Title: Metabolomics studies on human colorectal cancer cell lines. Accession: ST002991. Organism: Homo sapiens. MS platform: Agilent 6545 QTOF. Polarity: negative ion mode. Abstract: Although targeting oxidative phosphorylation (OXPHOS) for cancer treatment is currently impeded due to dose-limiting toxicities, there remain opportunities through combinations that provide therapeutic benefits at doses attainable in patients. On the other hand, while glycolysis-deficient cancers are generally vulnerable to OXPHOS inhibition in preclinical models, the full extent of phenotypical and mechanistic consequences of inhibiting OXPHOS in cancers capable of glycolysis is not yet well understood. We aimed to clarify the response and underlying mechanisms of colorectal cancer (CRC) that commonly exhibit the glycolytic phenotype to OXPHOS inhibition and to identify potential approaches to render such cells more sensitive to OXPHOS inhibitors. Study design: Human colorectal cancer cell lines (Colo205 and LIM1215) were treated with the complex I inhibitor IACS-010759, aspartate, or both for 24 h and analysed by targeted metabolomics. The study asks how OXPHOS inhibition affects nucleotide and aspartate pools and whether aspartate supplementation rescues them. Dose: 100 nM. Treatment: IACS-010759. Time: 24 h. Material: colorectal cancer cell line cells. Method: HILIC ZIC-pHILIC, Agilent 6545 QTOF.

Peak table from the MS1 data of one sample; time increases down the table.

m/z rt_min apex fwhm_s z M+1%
335.039 26.88 2.9e3 28 - -
242.102 26.88 2.2e3 31 - -
326.050 26.88 2.1e3 14 - -
232.942 26.89 5.9e3 32 - -
198.969 26.89 5.6e3 4 - -
418.097 26.90 3.1e3 7 - -
272.902 26.90 3.1e3 18 - -
467.890 26.90 2.4e3 17 - -
121.029 26.91 3.7e3 138 - -
197.959 26.93 3.3e3 30 - -
334.543 26.94 2.8e3 20 - -
666.855 26.94 2.7e3 8 - -
174.956 26.95 2.6e3 6 - -
306.096 26.95 2.1e3 86 - -
240.160 26.96 2.8e3 16 - -
96.990 26.97 3.4e3 9 - -
164.051 26.99 5.4e3 146 - -
335.043 26.99 2.5e3 8 - -
314.886 26.99 2.1e3 10 - -
426.579 27.03 2.6e3 49 - -
233.038 27.03 2.5e3 4 - -
196.904 27.04 2.3e3 9 - -
156.945 27.05 2.2e3 27 - -
409.901 27.06 8.1e3 154 - -
344.062 27.06 3.7e3 21 - -
342.024 27.06 2.5e3 200 - -
274.912 27.08 2.9e3 5 - -
426.101 27.11 2.3e3 16 - -
334.859 27.11 2.2e3 110 - -
208.042 27.12 3.6e3 160 - -
326.036 27.13 3.1e3 16 - -
335.037 27.13 2.9e3 7 - -
417.095 27.17 9.4e3 7 - -
642.830 27.17 2.7e3 108 - -
436.108 27.18 5.7e3 13 - -
326.032 27.18 3.3e3 12 2 33
603.984 27.18 2.2e3 5 - -
196.910 27.22 2.3e3 10 - -
546.842 27.22 2.1e3 89 - -
189.047 27.24 2.4e3 16 - -
467.892 27.27 2.7e3 18 - -
78.978 27.27 2.4e3 15 - -
467.867 27.29 4.9e3 116 - -
335.037 27.29 3.4e3 9 - -
147.028 27.29 2.9e3 10 - -
238.146 27.30 3.1e3 20 - -
335.042 27.30 2.6e3 10 - -
189.031 27.32 4.7e3 114 - -
389.913 27.32 3.5e3 28 - -
418.098 27.32 2.6e3 6 - -
347.103 27.33 3.4e3 55 - -
164.035 27.34 9.7e3 167 - -
335.058 27.34 2.3e3 9 - -
565.853 27.35 2.4e3 111 - -
253.018 27.36 8.8e3 147 - -
544.870 27.41 2.7e3 12 - -
233.039 27.41 2.7e3 16 - -
251.051 27.42 2.2e3 9 - -
326.029 27.43 3.2e3 7 - -
240.142 27.43 2.9e3 46 - -
274.913 27.43 2.7e3 5 - -
326.051 27.43 2.3e3 5 - -
389.890 27.45 6.6e3 153 - -
544.844 27.45 5.7e3 120 - -
251.030 27.45 4.2e3 90 - -
468.867 27.45 3.8e3 126 - -
336.917 27.45 3.6e3 5 - -
329.092 27.45 3.0e3 95 - -
417.095 27.47 1.1e4 18 - -
466.891 27.47 7.7e3 50 - -
196.907 27.47 2.6e3 13 - -
240.160 27.47 2.6e3 25 - -
173.971 27.48 2.9e3 5 - -
426.579 27.48 2.4e3 37 - -
640.832 27.49 7.6e3 101 - -
390.910 27.49 2.7e3 6 - -
603.985 27.50 2.3e3 11 - -
426.078 27.51 4.6e3 99 - -
451.077 27.51 2.6e3 116 - -
335.040 27.53 3.3e3 9 - -
641.831 27.53 3.1e3 111 - -
224.019 27.53 2.4e3 47 - -
488.875 27.55 3.1e3 24 - -
545.843 27.55 2.5e3 107 - -
242.103 27.55 2.3e3 57 - -
434.098 27.56 6.1e3 109 - -
426.100 27.56 2.5e3 17 - -
294.898 27.57 2.2e3 10 - -
306.096 27.58 2.6e3 19 - -
564.854 27.59 8.9e3 120 - -
391.092 27.59 2.5e3 75 - -
293.897 27.62 2.6e3 18 - -
352.869 27.62 2.4e3 70 - -
467.891 27.62 2.1e3 5 - -
436.086 27.65 1.1e4 151 1 27
417.095 27.66 1.0e4 5 - -
389.914 27.66 2.7e3 9 - -
544.869 27.67 2.5e3 23 - -
622.820 27.67 2.4e3 47 - -
640.858 27.68 3.6e3 3 - -
344.062 27.68 3.2e3 7 - -
474.842 27.68 3.1e3 52 - -
238.127 27.69 8.1e3 89 - -
189.033 27.69 3.7e3 7 - -
146.040 27.70 4.1e3 160 - -
334.544 27.70 3.4e3 37 - -
413.098 27.74 3.4e3 95 - -
303.542 27.74 2.5e3 8 - -
336.919 27.76 4.0e3 28 - -
238.146 27.77 4.8e3 62 - -
489.090 27.77 2.4e3 14 1 48
469.943 27.77 2.4e3 147 - -
390.910 27.77 2.2e3 11 - -
344.041 27.78 6.3e3 91 - -
156.948 27.78 4.5e3 15 - -
257.923 27.78 2.1e3 5 - -
335.041 27.79 4.4e3 34 - -
326.035 27.79 3.6e3 34 - -
337.897 27.79 3.0e3 33 - -
196.908 27.79 3.0e3 6 - -
303.547 27.79 2.4e3 4 - -
306.095 27.80 2.6e3 16 - -
304.045 27.82 2.3e3 21 - -
233.020 27.84 5.9e3 101 - -
306.076 27.84 5.0e3 80 1 20
436.109 27.84 4.9e3 9 - -
409.923 27.84 2.5e3 5 - -
233.038 27.85 3.2e3 53 - -
234.939 27.85 2.2e3 11 - -
414.875 27.86 3.0e3 49 - -
434.120 27.86 2.3e3 4 - -
396.864 27.87 4.2e3 50 - -
325.538 27.87 2.5e3 85 - -
412.091 27.89 6.3e3 66 - -
373.081 27.89 2.3e3 95 - -
240.160 27.92 3.2e3 53 - -
334.544 27.92 3.1e3 14 - -
325.045 27.92 2.5e3 23 - -
396.887 27.92 2.3e3 8 - -
391.092 27.93 2.4e3 26 - -
362.054 27.93 2.4e3 27 - -
344.062 27.94 2.8e3 18 - -
489.065 27.96 4.3e3 66 - -
188.092 27.96 3.6e3 53 - -
147.028 27.96 2.3e3 45 - -
189.047 27.96 2.3e3 26 - -
489.090 27.96 2.3e3 11 - -
370.879 27.97 3.6e3 67 - -
234.940 27.97 3.0e3 6 - -
196.904 27.98 3.5e3 14 - -
434.119 27.98 2.3e3 9 - -
239.157 28.02 8.8e3 128 - -
326.033 28.02 3.0e3 7 - -
436.107 28.04 4.6e3 4 - -
466.891 28.04 2.3e3 3 - -
474.838 28.06 2.6e3 6 - -
337.900 28.06 2.2e3 16 - -
288.948 28.12 5.0e3 83 - -
120.053 28.13 4.8e3 19 - -
336.917 28.13 2.8e3 3 - -
312.901 28.14 2.5e3 30 - -
310.922 28.15 6.9e3 8 - -
407.924 28.21 2.7e3 12 - -
370.889 28.26 2.7e3 14 - -
262.144 28.27 2.4e3 66 - -
234.939 28.28 5.0e3 15 - -
138.940 28.30 2.6e3 18 - -
418.098 28.36 2.5e3 14 - -
417.095 28.39 9.2e3 9 - -
310.921 28.39 6.8e3 17 - -
122.968 28.39 2.3e3 29 - -
169.098 28.40 2.8e3 24 - -
326.035 28.46 3.4e3 9 - -
234.939 28.47 4.8e3 3 - -
138.936 28.49 3.2e3 35 - -
156.959 28.50 5.4e3 10 - -
326.031 28.53 2.9e3 5 - -
155.962 28.55 6.9e3 45 - -
166.070 28.56 2.3e3 55 - -
240.156 28.58 2.7e3 5 - -
293.911 28.60 3.1e3 6 - -
120.054 28.63 4.9e3 7 - -
417.095 28.64 9.0e3 17 1 30
137.951 28.64 2.1e3 47 - -
116.941 28.68 1.0e4 4 - -
61.989 28.68 4.0e3 5 - -
61.998 28.68 2.6e3 4 - -
93.035 28.69 8.7e3 3 - -
411.111 28.69 8.2e3 9 - -
441.124 28.69 7.6e3 4 - -
176.911 28.69 6.4e3 5 - -
93.047 28.69 5.0e3 3 - -
288.907 28.69 4.8e3 3 - -
313.929 28.69 4.8e3 17 - -
138.985 28.69 3.2e3 5 - -
334.543 28.69 3.1e3 3 - -
451.078 28.69 2.2e3 3 - -
196.905 28.71 1.1e4 7 - -
467.139 28.71 1.1e4 5 1 33
338.971 28.71 1.1e4 5 - -
